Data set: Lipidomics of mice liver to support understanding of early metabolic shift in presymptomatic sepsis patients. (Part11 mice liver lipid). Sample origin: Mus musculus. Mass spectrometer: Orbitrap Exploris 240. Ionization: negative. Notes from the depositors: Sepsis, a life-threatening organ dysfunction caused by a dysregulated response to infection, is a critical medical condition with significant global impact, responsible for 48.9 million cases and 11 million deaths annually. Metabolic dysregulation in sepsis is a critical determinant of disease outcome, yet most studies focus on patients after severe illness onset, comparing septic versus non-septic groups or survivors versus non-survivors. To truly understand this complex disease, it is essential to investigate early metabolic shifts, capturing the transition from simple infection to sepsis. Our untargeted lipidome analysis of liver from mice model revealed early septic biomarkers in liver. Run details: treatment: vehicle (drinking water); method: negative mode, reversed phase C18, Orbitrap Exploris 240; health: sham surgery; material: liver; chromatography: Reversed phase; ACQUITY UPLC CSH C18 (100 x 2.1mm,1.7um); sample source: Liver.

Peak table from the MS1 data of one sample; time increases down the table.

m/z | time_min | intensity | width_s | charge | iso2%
205.840 | 4.59 | 2.0e5 | 40 | - | -
829.134 | 4.63 | 1.7e5 | 7 | 1 | 50
618.477 | 4.64 | 1.6e5 | 5 | 1 | -
574.451 | 4.64 | 8.8e4 | 6 | 1 | -
257.819 | 4.65 | 1.1e5 | 54 | - | -
881.518 | 4.67 | 2.4e5 | 5 | 1 | 12
221.842 | 4.67 | 2.2e5 | 56 | - | -
204.974 | 4.67 | 1.3e5 | 56 | - | -
695.129 | 4.69 | 1.7e5 | 3 | - | -
858.550 | 4.69 | 1.0e5 | 3 | - | -
905.062 | 4.72 | 4.3e5 | 8 | - | -
917.166 | 4.72 | 3.4e5 | 8 | 1 | -
918.031 | 4.72 | 2.8e5 | 8 | - | -
889.048 | 4.72 | 1.9e5 | 2 | - | -
920.029 | 4.73 | 5.1e5 | 8 | 1 | 60
944.064 | 4.73 | 3.6e5 | 7 | 1 | 45
908.060 | 4.73 | 3.1e5 | 6 | 1 | -
872.544 | 4.73 | 2.9e5 | 5 | 1 | -
889.173 | 4.73 | 2.2e5 | 6 | - | -
203.074 | 4.74 | 5.3e5 | 5 | - | -
845.165 | 4.74 | 4.2e5 | 6 | 1 | -
906.063 | 4.74 | 4.1e5 | 7 | - | -
378.918 | 4.74 | 2.8e5 | 113 | - | -
508.876 | 4.74 | 2.8e5 | 10 | - | -
898.080 | 4.74 | 2.1e5 | 7 | - | -
880.060 | 4.74 | 2.1e5 | 6 | 1 | -
890.172 | 4.74 | 2.0e5 | 6 | 1 | -
839.174 | 4.74 | 1.9e5 | 5 | - | -
887.211 | 4.74 | 1.8e5 | 6 | - | -
929.072 | 4.74 | 1.8e5 | 7 | - | -
840.116 | 4.74 | 1.6e5 | 4 | - | -
297.153 | 4.74 | 1.6e5 | 6 | - | -
900.082 | 4.74 | 1.6e5 | 5 | - | -
924.025 | 4.74 | 1.5e5 | 3 | - | -
430.860 | 4.74 | 1.3e5 | 8 | - | -
310.870 | 4.74 | 1.3e5 | 8 | - | -
297.047 | 4.75 | 4.6e5 | 3 | - | -
201.071 | 4.75 | 4.5e5 | 5 | - | -
886.134 | 4.75 | 4.1e5 | 7 | 1 | 59
941.146 | 4.75 | 3.1e5 | 8 | 1 | 89
931.074 | 4.75 | 3.1e5 | 6 | - | -
570.846 | 4.75 | 2.9e5 | 6 | - | -
828.196 | 4.75 | 2.8e5 | 4 | - | -
901.081 | 4.75 | 2.7e5 | 6 | - | -
683.437 | 4.75 | 2.6e5 | 5 | - | -
917.079 | 4.75 | 2.5e5 | 6 | 1 | 101
227.493 | 4.75 | 2.0e5 | 5 | - | -
248.960 | 4.75 | 1.8e5 | 7 | - | -
857.115 | 4.75 | 1.6e5 | 4 | - | -
226.966 | 4.75 | 1.5e5 | 13 | - | -
315.075 | 4.76 | 5.5e5 | 4 | - | -
847.161 | 4.76 | 4.7e5 | 7 | 1 | 56
915.190 | 4.76 | 2.3e5 | 5 | 1 | -
930.074 | 4.76 | 2.2e5 | 5 | - | -
952.095 | 4.76 | 2.0e5 | 5 | - | -
847.086 | 4.76 | 1.9e5 | 3 | 1 | 81
644.850 | 4.76 | 1.1e5 | 8 | - | -
907.059 | 4.77 | 4.4e5 | 8 | - | -
897.081 | 4.77 | 4.4e5 | 6 | - | -
871.183 | 4.77 | 3.1e5 | 6 | 1 | -
942.066 | 4.77 | 3.0e5 | 7 | 1 | -
919.030 | 4.77 | 3.0e5 | 6 | - | -
905.114 | 4.77 | 2.6e5 | 6 | - | -
310.931 | 4.77 | 2.4e5 | 136 | - | -
928.073 | 4.77 | 2.3e5 | 6 | - | -
837.174 | 4.77 | 2.1e5 | 5 | 1 | -
916.086 | 4.77 | 1.9e5 | 7 | - | -
915.084 | 4.77 | 1.8e5 | 6 | - | -
934.074 | 4.77 | 1.3e5 | 6 | - | -
421.227 | 4.77 | 1.1e5 | 4 | - | -
822.529 | 4.78 | 1.4e5 | 9 | - | -
424.911 | 4.78 | 1.3e5 | 10 | - | -
933.076 | 4.78 | 1.2e5 | 3 | - | -
924.025 | 4.80 | 1.3e5 | 2 | - | -
619.480 | 4.80 | 1.1e5 | 3 | - | -
944.148 | 4.80 | 9.1e4 | 3 | - | -
857.518 | 4.81 | 3.1e5 | 5 | 1 | -
232.915 | 4.82 | 9.4e4 | 52 | - | -
887.503 | 4.83 | 1.1e5 | 5 | 1 | -
695.130 | 4.85 | 2.1e5 | 5 | 1 | 45
407.295 | 4.87 | 8.8e4 | 5 | - | -
249.978 | 4.88 | 3.5e5 | 3 | - | -
235.926 | 4.88 | 3.4e5 | 3 | - | -
239.949 | 4.88 | 1.6e5 | 3 | - | -
225.897 | 4.88 | 1.6e5 | 3 | - | -
743.487 | 4.88 | 7.9e4 | 6 | - | -
744.489 | 4.89 | 8.8e4 | 3 | - | -
857.131 | 4.90 | 2.1e5 | 5 | 1 | 58
806.134 | 4.90 | 1.4e5 | 4 | 1 | 55
799.141 | 4.90 | 1.1e5 | 7 | 1 | 62
877.114 | 4.91 | 3.3e5 | 5 | 1 | 71
779.115 | 4.91 | 2.9e5 | 5 | 1 | 69
914.009 | 4.92 | 5.1e5 | 5 | 1 | -
924.038 | 4.92 | 2.5e5 | 5 | 1 | 93
905.979 | 4.92 | 2.1e5 | 4 | 1 | 58
903.980 | 4.92 | 1.4e5 | 3 | 1 | -
798.528 | 4.99 | 2.9e5 | 7 | 1 | 15
681.422 | 5.00 | 1.2e5 | 5 | 1 | -
794.498 | 5.00 | 8.4e4 | 6 | 1 | -
922.559 | 5.01 | 1.0e5 | 5 | 1 | 25
784.492 | 5.02 | 2.9e5 | 5 | 1 | 12
916.531 | 5.04 | 8.0e4 | 6 | 1 | -
446.376 | 5.09 | 8.1e4 | 5 | 1 | -
588.466 | 5.11 | 4.8e5 | 6 | 1 | 8
816.539 | 5.11 | 1.0e5 | 6 | 1 | -
821.533 | 5.11 | 9.7e4 | 5 | - | -
745.112 | 5.12 | 9.3e4 | 5 | 1 | 44
695.995 | 5.12 | 8.7e4 | 5 | 1 | 64
704.026 | 5.13 | 5.3e5 | 5 | 1 | 97
795.518 | 5.13 | 2.9e5 | 5 | 1 | 15
709.181 | 5.13 | 1.1e5 | 5 | 1 | 34
679.045 | 5.13 | 8.9e4 | 5 | 1 | 50
726.082 | 5.13 | 8.0e4 | 5 | 1 | -
667.135 | 5.14 | 4.5e5 | 5 | 1 | 42
764.036 | 5.14 | 9.6e4 | 5 | 1 | 81
662.083 | 5.14 | 8.2e4 | 5 | - | -
822.529 | 5.15 | 4.2e5 | 7 | 1 | -
708.021 | 5.15 | 2.1e5 | 5 | 1 | 19
219.845 | 5.16 | 4.7e5 | 75 | - | -
207.837 | 5.16 | 2.8e5 | 39 | - | -
724.083 | 5.16 | 1.8e5 | 6 | - | -
409.311 | 5.16 | 1.8e5 | 5 | 1 | -
217.866 | 5.16 | 1.5e5 | 35 | - | -
718.046 | 5.16 | 1.5e5 | 4 | 1 | -
725.084 | 5.16 | 1.4e5 | 5 | - | -
728.107 | 5.16 | 1.4e5 | 6 | - | -
693.998 | 5.16 | 1.0e5 | 5 | - | -
954.500 | 5.23 | 1.8e5 | 7 | 1 | -
814.515 | 5.23 | 1.3e5 | 6 | - | -
215.868 | 5.24 | 2.5e5 | 25 | - | -
229.920 | 5.24 | 1.4e5 | 23 | - | -
829.115 | 5.24 | 1.2e5 | 4 | - | -
960.518 | 5.24 | 1.1e5 | 7 | 1 | -
755.114 | 5.24 | 1.1e5 | 5 | 1 | -
892.531 | 5.25 | 4.0e5 | 7 | 1 | 20
681.422 | 5.25 | 3.3e5 | 5 | 1 | -
203.087 | 5.25 | 3.2e5 | 7 | - | -
205.840 | 5.25 | 3.0e5 | 24 | - | -
633.496 | 5.25 | 1.6e5 | 6 | - | -
201.071 | 5.25 | 1.4e5 | 7 | - | -
209.834 | 5.25 | 1.2e5 | 33 | - | -
220.814 | 5.25 | 1.1e5 | 7 | - | -
876.505 | 5.25 | 1.1e5 | 4 | - | -
249.978 | 5.26 | 2.4e5 | 3 | - | -
893.083 | 5.26 | 1.5e5 | 5 | - | -
1022.488 | 5.26 | 1.4e5 | 7 | 1 | -
203.074 | 5.26 | 1.3e5 | 6 | - | -
902.114 | 5.26 | 1.1e5 | 5 | - | -
321.904 | 5.26 | 1.0e5 | 24 | - | -
892.084 | 5.26 | 9.9e4 | 7 | - | -
212.911 | 5.26 | 9.6e4 | 7 | - | -
876.036 | 5.26 | 9.5e4 | 5 | - | -
218.817 | 5.26 | 9.4e4 | 8 | - | -
588.466 | 5.28 | 1.5e5 | 6 | 1 | -
909.088 | 5.28 | 1.4e5 | 5 | - | -
928.013 | 5.28 | 1.2e5 | 5 | - | -
903.116 | 5.28 | 1.0e5 | 6 | 1 | -
802.122 | 5.29 | 4.1e5 | 5 | 1 | 60
789.144 | 5.29 | 3.7e5 | 7 | 1 | 60
831.112 | 5.29 | 3.3e5 | 5 | 1 | 64
632.493 | 5.29 | 2.9e5 | 6 | - | -
833.034 | 5.29 | 2.3e5 | 5 | 1 | 90
698.411 | 5.29 | 1.3e5 | 5 | - | -
917.023 | 5.29 | 1.1e5 | 4 | 1 | 68
930.012 | 5.29 | 1.0e5 | 3 | - | -
815.140 | 5.30 | 1.8e5 | 5 | 1 | 61
745.549 | 5.30 | 1.2e5 | 5 | - | -
653.088 | 5.30 | 1.1e5 | 4 | - | -
839.509 | 5.30 | 1.1e5 | 7 | 1 | -
799.140 | 5.30 | 9.1e4 | 25 | - | -
800.142 | 5.30 | 8.7e4 | 7 | - | -
843.027 | 5.30 | 8.0e4 | 3 | - | -
916.022 | 5.30 | 7.9e4 | 5 | - | -
313.054 | 5.31 | 1.1e5 | 25 | - | -
356.923 | 5.31 | 8.4e4 | 9 | - | -
1026.425 | 5.31 | 8.3e4 | 6 | - | -
828.479 | 5.32 | 2.9e5 | 7 | 1 | 24
890.449 | 5.32 | 2.3e5 | 6 | 1 | 19
916.531 | 5.33 | 2.5e5 | 7 | 1 | -
978.501 | 5.33 | 1.5e5 | 7 | 1 | -
261.892 | 5.33 | 1.2e5 | 71 | - | -
907.535 | 5.33 | 1.2e5 | 5 | - | -
896.467 | 5.33 | 1.1e5 | 6 | 1 | -
984.518 | 5.33 | 9.5e4 | 5 | 1 | -
958.436 | 5.34 | 1.3e5 | 6 | 1 | -
221.842 | 5.35 | 2.9e5 | 75 | - | -
1046.489 | 5.35 | 8.4e4 | 7 | - | -
834.507 | 5.35 | 8.0e4 | 7 | - | -
255.822 | 5.36 | 1.5e5 | 71 | - | -
231.917 | 5.36 | 9.7e4 | 32 | - | -
966.546 | 5.36 | 9.5e4 | 7 | 1 | -
1007.148 | 5.38 | 2.3e5 | 6 | 1 | -
893.155 | 5.40 | 5.1e5 | 6 | 1 | 70
760.492 | 5.40 | 2.3e5 | 7 | 1 | 17
929.132 | 5.40 | 1.6e5 | 5 | 1 | 92
956.150 | 5.40 | 1.3e5 | 5 | 1 | 84
803.105 | 5.40 | 1.3e5 | 5 | 1 | 88
863.157 | 5.40 | 8.7e4 | 5 | 1 | 57
1009.130 | 5.41 | 2.3e5 | 5 | 1 | 58
785.180 | 5.41 | 2.0e5 | 5 | 1 | 54
822.070 | 5.43 | 5.2e5 | 6 | 1 | -
832.099 | 5.43 | 3.5e5 | 7 | 1 | 74
814.041 | 5.43 | 2.0e5 | 5 | 1 | 53
812.042 | 5.43 | 1.3e5 | 5 | 1 | -
842.128 | 5.43 | 9.8e4 | 5 | 1 | 45
832.513 | 5.46 | 1.3e5 | 8 | - | -
1123.449 | 5.49 | 1.1e5 | 7 | 1 | -
1055.462 | 5.51 | 2.8e5 | 6 | 1 | 21
973.487 | 5.51 | 1.3e5 | 6 | 1 | -
977.462 | 5.51 | 9.6e4 | 6 | 1 | -
1139.419 | 5.51 | 8.3e4 | 7 | 1 | -
833.517 | 5.51 | 8.1e4 | 9 | - | -
987.476 | 5.52 | 4.3e5 | 6 | 1 | 21
993.492 | 5.52 | 2.4e5 | 5 | 1 | -
734.476 | 5.52 | 1.7e5 | 5 | 1 | -
915.477 | 5.52 | 1.4e5 | 5 | 1 | 52
955.485 | 5.52 | 1.4e5 | 6 | 1 | -
789.144 | 5.52 | 1.3e5 | 5 | 1 | 61
942.492 | 5.52 | 8.6e4 | 5 | - | -
806.135 | 5.53 | 4.5e5 | 5 | 1 | 51
798.529 | 5.53 | 3.9e5 | 7 | 1 | -
888.062 | 5.53 | 1.8e5 | 6 | 1 | 64
802.121 | 5.53 | 9.9e4 | 6 | 1 | -
1045.434 | 5.53 | 8.0e4 | 5 | - | -
779.115 | 5.54 | 4.3e5 | 6 | 1 | 94
831.113 | 5.54 | 1.0e5 | 6 | - | -
878.032 | 5.55 | 4.0e5 | 7 | 1 | 98
790.502 | 5.55 | 1.3e5 | 7 | 1 | -
870.001 | 5.56 | 1.6e5 | 5 | 1 | 56
868.003 | 5.56 | 1.3e5 | 5 | 1 | -
257.819 | 5.59 | 1.4e5 | 74 | - | -
736.492 | 5.60 | 5.2e5 | 7 | 1 | 18
602.482 | 5.63 | 8.1e4 | 4 | - | -
1007.148 | 5.64 | 3.3e5 | 5 | 1 | -
1010.535 | 5.64 | 2.4e5 | 7 | 1 | -
932.130 | 5.64 | 1.2e5 | 7 | 1 | -
465.247 | 5.64 | 9.7e4 | 10 | - | -
1009.132 | 5.65 | 3.6e5 | 6 | 1 | 60
864.531 | 5.65 | 2.5e5 | 6 | 1 | 47
1072.506 | 5.65 | 2.4e5 | 7 | 1 | -
956.152 | 5.65 | 2.2e5 | 5 | 1 | 69
607.328 | 5.65 | 2.2e5 | 12 | - | -
203.087 | 5.65 | 2.0e5 | 8 | - | -
1004.519 | 5.66 | 3.5e5 | 8 | 1 | 26
1013.492 | 5.66 | 2.0e5 | 6 | - | -
818.555 | 5.66 | 1.7e5 | 6 | 1 | -
929.132 | 5.66 | 1.4e5 | 6 | 1 | -
203.082 | 5.66 | 1.2e5 | 7 | - | -
891.550 | 5.66 | 1.1e5 | 6 | - | -
729.177 | 5.66 | 1.1e5 | 6 | - | -
1140.493 | 5.66 | 1.1e5 | 8 | 1 | -
932.518 | 5.66 | 1.0e5 | 8 | 1 | 45
222.985 | 5.66 | 9.7e4 | 3 | - | -
941.492 | 5.66 | 9.6e4 | 5 | - | -
927.525 | 5.66 | 9.3e4 | 6 | - | -
849.111 | 5.66 | 8.5e4 | 5 | - | -
803.105 | 5.67 | 3.9e5 | 6 | - | -
805.104 | 5.67 | 2.3e5 | 5 | 1 | 35
1081.478 | 5.67 | 1.4e5 | 6 | 1 | -
239.949 | 5.67 | 1.2e5 | 7 | - | -
491.359 | 5.67 | 1.1e5 | 8 | 1 | -
1000.506 | 5.67 | 1.1e5 | 6 | - | -
504.134 | 5.67 | 1.1e5 | 14 | - | -
958.521 | 5.67 | 1.1e5 | 8 | 1 | -
203.074 | 5.67 | 1.0e5 | 6 | - | -
512.166 | 5.67 | 1.0e5 | 7 | - | -
494.106 | 5.67 | 9.3e4 | 37 | - | -
850.112 | 5.67 | 8.7e4 | 4 | 1 | -
1134.476 | 5.67 | 8.5e4 | 8 | - | -
951.521 | 5.68 | 4.8e5 | 5 | 1 | 15
502.138 | 5.68 | 1.7e5 | 19 | - | -
306.937 | 5.68 | 1.6e5 | 29 | - | -
804.478 | 5.68 | 1.4e5 | 8 | 1 | -
1019.508 | 5.68 | 1.2e5 | 7 | 1 | 36
225.897 | 5.68 | 1.1e5 | 10 | - | -
730.178 | 5.68 | 9.6e4 | 4 | 1 | -
999.504 | 5.68 | 8.5e4 | 6 | - | -
832.513 | 5.68 | 8.5e4 | 6 | - | -
308.907 | 5.68 | 8.3e4 | 77 | - | -
1149.461 | 5.68 | 8.0e4 | 7 | - | -
890.450 | 5.69 | 2.2e5 | 6 | 1 | -
963.475 | 5.69 | 1.5e5 | 6 | 1 | -
1014.496 | 5.69 | 1.4e5 | 6 | 1 | 39
565.281 | 5.69 | 1.3e5 | 14 | - | -
896.467 | 5.69 | 1.3e5 | 5 | 1 | 43
257.955 | 5.69 | 9.7e4 | 11 | - | -
958.437 | 5.69 | 9.4e4 | 8 | 1 | -
934.438 | 5.69 | 8.5e4 | 6 | - | -
828.479 | 5.70 | 2.8e5 | 7 | 1 | 21
810.508 | 5.70 | 2.8e5 | 6 | 1 | 13
789.144 | 5.70 | 2.0e5 | 5 | 1 | 61
492.109 | 5.70 | 1.3e5 | 38 | 1 | -
866.450 | 5.70 | 1.3e5 | 6 | 1 | -
1022.490 | 5.70 | 1.2e5 | 7 | 1 | 34
816.517 | 5.70 | 9.8e4 | 6 | - | -
901.505 | 5.71 | 2.4e5 | 6 | 1 | -
779.115 | 5.71 | 1.2e5 | 5 | 1 | -
263.889 | 5.71 | 1.0e5 | 39 | - | -
969.491 | 5.71 | 8.9e4 | 6 | - | -
535.288 | 5.71 | 8.5e4 | 11 | - | -
960.522 | 5.71 | 8.1e4 | 8 | 1 | -
848.040 | 5.71 | 8.0e4 | 6 | 1 | 94
857.131 | 5.72 | 1.9e5 | 6 | 1 | -
954.502 | 5.72 | 1.3e5 | 7 | 1 | -
843.519 | 5.72 | 8.5e4 | 4 | - | -
1031.462 | 5.72 | 8.3e4 | 6 | 1 | -
829.115 | 5.73 | 5.1e5 | 5 | 1 | 55
863.163 | 5.73 | 2.4e5 | 5 | 1 | 64
892.530 | 5.73 | 2.1e5 | 7 | 1 | 18
817.157 | 5.73 | 1.4e5 | 5 | 1 | 55
859.109 | 5.73 | 1.1e5 | 7 | - | -
801.121 | 5.73 | 8.7e4 | 5 | - | -
853.134 | 5.73 | 8.1e4 | 4 | 1 | -
979.131 | 5.75 | 9.9e4 | 5 | 1 | 68
978.501 | 5.75 | 9.9e4 | 5 | - | -
838.012 | 5.75 | 8.6e4 | 6 | 1 | 79
842.515 | 5.76 | 1.4e5 | 7 | - | -
916.531 | 5.78 | 1.1e5 | 7 | 1 | -
1008.149 | 5.80 | 3.1e5 | 10 | - | -
929.132 | 5.80 | 1.8e5 | 8 | - | -
956.150 | 5.80 | 1.8e5 | 7 | 1 | 75
953.137 | 5.80 | 1.0e5 | 10 | 1 | -
1009.125 | 5.81 | 5.6e5 | 7 | 1 | 77
804.105 | 5.81 | 2.5e5 | 7 | - | -
931.131 | 5.81 | 2.0e5 | 9 | 1 | 48
1029.050 | 5.81 | 1.7e5 | 5 | 1 | 66
1028.049 | 5.81 | 1.5e5 | 7 | - | -
808.513 | 5.82 | 1.9e5 | 11 | - | -
806.103 | 5.82 | 1.1e5 | 7 | 1 | -
952.139 | 5.82 | 9.1e4 | 8 | - | -
1007.148 | 5.83 | 2.9e5 | 11 | - | -
930.133 | 5.83 | 1.7e5 | 8 | - | -
733.550 | 5.83 | 1.6e5 | 7 | 1 | -
780.042 | 5.86 | 1.1e5 | 6 | 1 | 38
809.516 | 5.86 | 1.0e5 | 10 | - | -
769.148 | 5.87 | 5.4e5 | 6 | 1 | 48
885.540 | 5.87 | 1.1e5 | 8 | - | -
778.044 | 5.88 | 1.0e5 | 7 | - | -
927.522 | 5.89 | 1.6e5 | 7 | 1 | -
989.491 | 5.89 | 9.6e4 | 5 | - | -
951.521 | 5.89 | 8.7e4 | 7 | - | -
758.497 | 5.91 | 1.2e5 | 7 | 1 | -
939.160 | 5.91 | 1.1e5 | 7 | 1 | 85
904.532 | 5.92 | 1.1e5 | 7 | 1 | -
936.518 | 5.93 | 2.7e5 | 8 | - | -
858.503 | 5.93 | 1.2e5 | 10 | - | -
790.516 | 5.94 | 2.8e5 | 9 | 1 | -
852.508 | 5.94 | 1.6e5 | 7 | 1 | -
1004.508 | 5.94 | 1.4e5 | 5 | 1 | -
832.113 | 5.94 | 1.4e5 | 6 | - | -
988.463 | 5.94 | 1.1e5 | 9 | 1 | -
1134.467 | 5.94 | 9.2e4 | 7 | 1 | -
1128.448 | 5.94 | 9.0e4 | 5 | - | -
870.001 | 5.95 | 2.8e5 | 6 | 1 | 52
868.003 | 5.95 | 2.4e5 | 5 | 1 | -
831.112 | 5.95 | 1.5e5 | 7 | - | -
905.114 | 5.95 | 1.4e5 | 7 | 1 | 48
1066.478 | 5.95 | 1.4e5 | 15 | 1 | -
909.089 | 5.95 | 1.3e5 | 6 | 1 | 58
608.331 | 5.95 | 1.2e5 | 7 | - | -
815.141 | 5.95 | 1.1e5 | 5 | 1 | -
671.099 | 5.95 | 9.2e4 | 6 | 1 | -
246.965 | 5.95 | 8.4e4 | 9 | - | -
807.135 | 5.96 | 5.2e5 | 5 | 1 | 32
878.033 | 5.96 | 5.0e5 | 7 | 1 | 100
341.049 | 5.96 | 4.6e5 | 77 | - | -
930.502 | 5.96 | 4.4e5 | 13 | 1 | 23
998.489 | 5.96 | 2.8e5 | 14 | 1 | -
204.974 | 5.96 | 2.4e5 | 55 | - | -
888.061 | 5.96 | 2.1e5 | 6 | 1 | 70
802.122 | 5.96 | 1.7e5 | 7 | - | -
937.523 | 5.96 | 1.6e5 | 8 | - | -
833.111 | 5.96 | 1.3e5 | 6 | 1 | -
817.534 | 5.96 | 1.2e5 | 8 | 1 | -
1060.461 | 5.96 | 1.1e5 | 7 | - | -
920.484 | 5.96 | 9.3e4 | 7 | - | -
914.525 | 5.99 | 9.5e4 | 9 | 1 | -
346.018 | 6.01 | 4.7e5 | 11 | 1 | -
254.957 | 6.01 | 2.1e5 | 29 | - | -
228.960 | 6.01 | 2.1e5 | 16 | - | -
274.960 | 6.01 | 9.0e4 | 12 | - | -
252.997 | 6.02 | 2.6e5 | 14 | - | -
229.874 | 6.02 | 1.4e5 | 10 | - | -
225.897 | 6.02 | 9.6e4 | 13 | - | -
952.490 | 6.02 | 8.5e4 | 9 | - | -
916.465 | 6.03 | 2.9e5 | 7 | 1 | -
271.007 | 6.03 | 1.8e5 | 14 | - | -
984.452 | 6.03 | 1.8e5 | 7 | 1 | -
842.533 | 6.03 | 1.5e5 | 5 | 1 | -
909.520 | 6.03 | 8.3e4 | 4 | - | -
854.494 | 6.04 | 4.9e5 | 7 | 1 | 20
954.502 | 6.04 | 1.7e5 | 5 | - | -
1116.492 | 6.04 | 1.7e5 | 5 | - | -
867.550 | 6.04 | 1.6e5 | 7 | - | -
953.122 | 6.04 | 1.5e5 | 7 | 1 | 69
1178.462 | 6.04 | 1.2e5 | 5 | - | -
844.466 | 6.04 | 1.2e5 | 7 | - | -
719.149 | 6.05 | 4.2e5 | 6 | 1 | 83
986.534 | 6.05 | 3.5e5 | 8 | 1 | -
902.523 | 6.05 | 2.2e5 | 8 | - | -
